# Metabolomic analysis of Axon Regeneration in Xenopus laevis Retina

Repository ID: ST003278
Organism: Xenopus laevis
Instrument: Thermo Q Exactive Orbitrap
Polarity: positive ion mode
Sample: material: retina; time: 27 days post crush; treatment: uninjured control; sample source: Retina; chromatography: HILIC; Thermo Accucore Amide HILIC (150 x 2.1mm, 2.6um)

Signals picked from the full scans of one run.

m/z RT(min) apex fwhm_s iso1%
228.2683 3.01 2.0e6 4 15
79.9903 3.01 2.0e6 4 -
125.1073 3.01 2.0e6 4 8
159.0276 3.01 2.0e6 4 -
205.0791 3.01 1.8e6 4 11
130.1590 3.01 1.7e6 4 7
344.2272 3.01 1.6e6 4 14
326.3775 3.01 1.6e6 4 20
217.1044 3.01 1.6e6 4 -
353.1445 3.01 1.6e6 4 26
300.2011 3.01 1.5e6 4 11
141.1384 3.01 1.5e6 4 8
388.2531 3.01 1.5e6 4 18
286.3098 3.01 1.4e6 4 19
212.1430 3.01 1.4e6 4 16
318.2786 3.01 1.4e6 4 21
175.0015 3.01 1.4e6 4 -
118.0864 3.01 1.3e6 4 -
261.1304 3.01 1.3e6 4 -
348.3253 3.01 1.3e6 4 27
305.1564 3.01 1.3e6 4 11
352.1817 3.01 1.2e6 4 25
432.2794 3.01 1.2e6 4 16
118.1228 3.01 1.2e6 4 -
81.0453 3.01 1.2e6 4 -
314.3046 3.01 1.2e6 4 20
132.1019 3.01 1.2e6 4 -
95.0608 3.01 1.1e6 4 -
241.1694 3.01 1.1e6 4 18
313.3206 3.01 1.1e6 4 17
139.1228 3.01 1.1e6 4 -
368.4243 3.01 1.0e6 4 20
285.2895 3.01 1.0e6 4 15
388.2409 3.01 9.6e5 4 25
342.3360 3.01 9.5e5 4 23
414.3357 3.01 9.5e5 4 28
576.4093 3.01 9.4e5 4 31
324.1505 3.01 9.3e5 4 25
620.4354 3.01 9.3e5 4 33
226.1586 3.01 9.3e5 4 19
277.1136 3.01 9.0e5 4 18
299.3052 3.01 9.0e5 4 22
476.3055 3.01 9.0e5 4 19
123.0792 3.01 8.9e5 4 -
218.1900 3.01 8.7e5 4 15
271.2739 3.01 8.6e5 4 18
273.1667 3.01 8.6e5 4 -
270.2787 3.01 8.5e5 4 16
532.3833 3.01 8.5e5 4 36
227.1538 3.01 8.3e5 4 15
272.2579 3.01 8.2e5 4 17
180.0587 3.01 8.1e5 4 -
520.3317 3.01 7.8e5 4 19
270.3150 3.01 7.7e5 4 21
349.1825 3.01 7.7e5 4 -
258.2786 3.01 7.6e5 4 18
312.2890 3.01 7.6e5 4 21
242.2838 3.01 7.6e5 4 19
192.1744 3.01 7.5e5 4 -
312.3618 3.01 7.5e5 4 20
203.1752 3.01 7.5e5 4 -
69.0454 3.01 7.4e5 4 -
296.2942 3.01 7.4e5 4 -
160.1330 3.01 7.1e5 5 -
195.1489 3.01 7.1e5 4 -
155.1443 3.01 6.9e5 4 -
204.1744 3.01 6.8e5 4 -
338.2601 3.01 6.7e5 4 16
116.1071 3.01 6.6e5 4 -
365.1566 3.01 6.5e5 4 -
366.2914 3.01 6.3e5 4 25
111.0919 3.01 6.3e5 4 -
378.2418 3.01 6.3e5 4 -
91.0545 3.01 6.3e5 4 -
206.1900 3.01 6.3e5 4 -
133.0759 3.01 5.9e5 4 -
196.2057 3.01 5.9e5 4 -
340.3930 3.01 5.7e5 4 23
212.1488 3.01 5.7e5 4 -
220.2057 3.01 5.6e5 4 -
127.1230 3.01 5.6e5 4 -
664.4616 3.01 5.6e5 4 44
393.2086 3.01 5.3e5 4 -
207.1853 3.01 5.2e5 4 -
708.4878 3.01 5.2e5 4 36
153.1384 3.01 5.2e5 4 -
374.3409 3.01 5.2e5 4 34
564.3577 3.01 5.0e5 4 -
178.1588 3.01 5.0e5 4 -
208.1177 3.01 5.0e5 4 -
610.3703 3.01 5.0e5 4 31
566.3443 3.01 4.9e5 4 25
210.1347 3.01 4.9e5 4 -
195.1225 3.01 4.9e5 4 -
119.1180 3.01 4.9e5 5 -
488.3571 3.01 4.9e5 4 34
228.2318 3.01 4.7e5 4 -
144.9820 3.01 4.7e5 4 -
453.2087 3.01 4.7e5 4 -
111.0555 3.01 4.6e5 4 -
288.2891 3.01 4.5e5 4 -
597.3388 3.01 4.5e5 4 30
124.0870 3.01 4.5e5 4 -
409.1826 3.01 4.5e5 4 -
321.1303 3.01 4.4e5 5 -
371.0914 3.01 4.4e5 4 -
368.3515 3.01 4.3e5 4 27
190.0860 3.01 4.3e5 4 -
340.3204 3.01 4.3e5 4 -
553.3128 3.01 4.2e5 4 -
303.1198 3.01 4.2e5 4 -
641.3652 3.01 4.0e5 4 -
155.1177 3.01 4.0e5 4 -
106.0654 3.01 4.0e5 4 -
277.1045 3.01 3.8e5 5 -
195.0986 3.01 3.8e5 4 -
198.0975 3.01 3.7e5 4 -
330.3149 3.01 3.6e5 4 -
328.2321 3.01 3.6e5 4 -
251.1849 3.01 3.5e5 4 -
654.3966 3.01 3.5e5 4 33
331.2083 3.01 3.5e5 4 -
685.3912 3.01 3.5e5 4 -
444.3309 3.01 3.4e5 4 -
232.2056 3.01 3.4e5 4 -
272.2942 3.01 3.4e5 4 -
240.1800 3.01 3.4e5 7 -
230.2474 3.01 3.3e5 4 -
330.1992 3.01 3.3e5 4 -
97.0764 3.01 3.3e5 4 -
388.3929 3.01 3.3e5 4 37
190.1587 3.01 3.3e5 4 -
138.0427 3.01 3.2e5 7 -
608.3837 3.01 3.2e5 4 -
752.5139 3.01 3.1e5 4 35
114.1278 3.01 3.1e5 4 -
631.2999 3.01 3.1e5 4 -
497.2349 3.01 3.0e5 4 -
698.4225 3.01 3.0e5 4 47
200.2369 3.01 3.0e5 4 -
215.1251 3.01 2.9e5 4 -
188.1642 3.01 2.9e5 7 -
101.1077 3.01 2.9e5 4 -
522.3181 3.01 2.9e5 4 34
183.1854 3.01 2.9e5 4 -
493.3126 3.01 2.9e5 4 -
302.2837 3.01 2.8e5 4 -
202.1798 3.01 2.8e5 6 -
222.1848 3.01 2.8e5 4 -
334.2864 3.01 2.8e5 4 -
437.2348 3.01 2.8e5 4 -
193.1333 3.01 2.8e5 4 -
308.2424 3.01 2.8e5 7 -
150.1275 3.01 2.7e5 6 -
71.0821 3.01 2.7e5 4 -
221.2009 3.01 2.7e5 4 -
587.2740 3.01 2.7e5 4 -
82.0531 3.01 2.7e5 5 -
213.1382 3.01 2.7e5 4 -
376.3567 3.01 2.7e5 4 -
270.1845 3.01 2.7e5 4 -
362.3045 3.01 2.7e5 4 -
387.0863 3.01 2.6e5 4 -
675.3258 3.01 2.6e5 7 -
148.0966 3.01 2.5e5 4 -
581.3649 3.01 2.5e5 4 -
236.1503 3.01 2.5e5 4 -
278.0668 3.01 2.5e5 5 -
132.0031 3.01 2.5e5 4 -
495.0894 3.01 2.5e5 4 -
129.1386 3.01 2.4e5 5 -
254.1534 3.01 2.4e5 4 -
195.1852 3.01 2.4e5 4 -
239.1484 3.01 2.4e5 4 -
460.2680 3.01 2.4e5 4 -
313.1980 3.01 2.3e5 4 -
271.1801 3.01 2.3e5 4 -
336.2364 3.01 2.3e5 4 -
236.2005 3.01 2.3e5 4 -
273.0840 3.01 2.3e5 4 -
220.0899 3.01 2.3e5 6 -
481.2609 3.01 2.3e5 4 -
268.1691 3.01 2.3e5 4 -
537.3387 3.01 2.2e5 4 -
359.2216 3.01 2.2e5 8 -
248.2005 3.01 2.2e5 5 -
124.0757 3.01 2.2e5 8 -
405.0523 3.01 2.2e5 4 -
564.3950 3.01 2.2e5 4 -
254.1898 3.01 2.2e5 4 -
172.1693 3.01 2.1e5 7 -
449.2861 3.01 2.1e5 6 -
240.1743 3.01 2.1e5 4 -
509.2866 3.01 2.1e5 7 -
340.3568 3.01 2.1e5 5 -
276.2683 3.01 2.1e5 4 -
314.3408 3.01 2.1e5 4 -
242.2474 3.01 2.0e5 5 -
169.1697 3.01 2.0e5 4 -
347.2005 3.01 2.0e5 4 -
